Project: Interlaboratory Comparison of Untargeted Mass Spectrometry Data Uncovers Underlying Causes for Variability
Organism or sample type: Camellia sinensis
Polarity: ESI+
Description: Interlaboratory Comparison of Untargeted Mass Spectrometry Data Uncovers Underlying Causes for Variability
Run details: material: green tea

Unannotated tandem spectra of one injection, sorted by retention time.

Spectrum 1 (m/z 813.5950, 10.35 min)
mz <- c(534.2615, 535.2704, 536.2739, 537.2780)
int <- c(19, 100, 33, 8)

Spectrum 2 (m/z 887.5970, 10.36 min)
mz <- c(591.2603, 592.2667, 607.2531, 608.2642, 609.2654, 610.2677, 869.5561, 870.5554)
int <- c(91, 46, 22, 47, 100, 52, 51, 33)

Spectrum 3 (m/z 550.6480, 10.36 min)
mz <- c(89.0601, 133.0867, 240.8852, 313.1797, 371.1645, 385.1787)
int <- c(23, 24, 17, 100, 23, 36)

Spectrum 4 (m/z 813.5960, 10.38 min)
mz <- c(534.2621, 535.2689, 536.2736)
int <- c(20, 100, 31)

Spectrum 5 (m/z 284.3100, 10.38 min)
mz <- c(86.9216, 240.2297)
int <- c(56, 100)

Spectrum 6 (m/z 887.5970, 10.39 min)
mz <- c(591.2579, 592.2582, 608.2609, 609.2688, 610.2682, 869.5613, 870.5551)
int <- c(97, 45, 36, 100, 26, 32, 38)

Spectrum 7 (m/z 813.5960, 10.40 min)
mz <- c(534.2622, 535.2703, 536.2738, 652.5843)
int <- c(18, 100, 32, 9)

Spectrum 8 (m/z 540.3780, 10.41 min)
mz <- c(371.1620, 503.4570)
int <- c(100, 55)

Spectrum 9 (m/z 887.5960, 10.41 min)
mz <- c(591.2562, 592.2651, 608.2552, 609.2631, 610.2772, 869.5553, 870.5632)
int <- c(91, 38, 31, 100, 20, 50, 31)

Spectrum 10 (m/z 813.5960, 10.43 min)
mz <- c(534.2620, 535.2693, 536.2724, 537.2770)
int <- c(17, 100, 35, 6)

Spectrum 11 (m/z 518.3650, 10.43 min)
mz <- c(192.1187)
int <- c(100)

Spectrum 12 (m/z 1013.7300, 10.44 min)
mz <- c(1013.6951, 1013.7935)
int <- c(100, 2)

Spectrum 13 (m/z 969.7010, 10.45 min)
mz <- c(969.5799, 969.6693, 969.7603)
int <- c(1, 100, 3)

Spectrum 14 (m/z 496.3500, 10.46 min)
mz <- c(371.1640)
int <- c(100)

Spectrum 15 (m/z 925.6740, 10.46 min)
mz <- c(925.5497, 925.6435, 925.7350)
int <- c(1, 100, 3)

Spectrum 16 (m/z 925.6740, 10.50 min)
mz <- c(925.5524, 925.6434, 925.7357)
int <- c(1, 100, 3)

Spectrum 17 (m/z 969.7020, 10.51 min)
mz <- c(153.1691, 883.6247, 884.6271)
int <- c(16, 100, 44)

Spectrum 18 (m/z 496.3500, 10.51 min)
mz <- c(57.0697, 71.0853, 85.1021, 89.0608, 129.0543, 323.1859, 357.1465, 371.1623, 372.1699, 373.1552, 401.2141, 401.2291, 455.2309, 455.2755, 455.3136, 456.3062, 456.3331, 457.2210, 457.2899, 457.3445, 457.3871, 457.4229)
int <- c(7, 8, 11, 7, 13, 6, 10, 100, 16, 8, 8, 10, 7, 12, 38, 7, 7, 6, 23, 12, 6, 6)

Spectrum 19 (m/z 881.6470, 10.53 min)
mz <- c(881.5296, 881.6168, 881.7065)
int <- c(1, 100, 3)

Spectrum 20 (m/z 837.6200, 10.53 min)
mz <- c(837.5028, 837.5909, 837.6785)
int <- c(1, 100, 3)

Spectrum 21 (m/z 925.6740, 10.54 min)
mz <- c(839.5940, 840.5930)
int <- c(100, 30)

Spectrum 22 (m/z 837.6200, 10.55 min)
mz <- c(837.5057, 837.5908, 837.6788)
int <- c(1, 100, 3)

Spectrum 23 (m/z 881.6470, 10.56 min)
mz <- c(795.5636, 796.5472)
int <- c(100, 86)

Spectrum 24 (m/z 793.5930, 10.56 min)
mz <- c(793.4837, 793.5648, 793.6508)
int <- c(1, 100, 3)

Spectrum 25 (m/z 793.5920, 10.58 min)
mz <- c(793.4822, 793.5644, 793.6497)
int <- c(1, 100, 3)

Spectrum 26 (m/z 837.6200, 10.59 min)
mz <- c(837.5031, 837.5895, 837.6741)
int <- c(1, 100, 3)

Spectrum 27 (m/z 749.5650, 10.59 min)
mz <- c(749.4589, 749.5377, 749.6200)
int <- c(1, 100, 3)

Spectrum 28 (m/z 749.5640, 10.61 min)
mz <- c(749.4536, 749.5381, 749.6203)
int <- c(1, 100, 3)

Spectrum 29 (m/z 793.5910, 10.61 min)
mz <- c(793.4598, 793.5641, 793.6458)
int <- c(1, 100, 3)

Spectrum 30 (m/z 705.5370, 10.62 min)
mz <- c(705.4066, 705.5118, 705.5912)
int <- c(1, 100, 3)
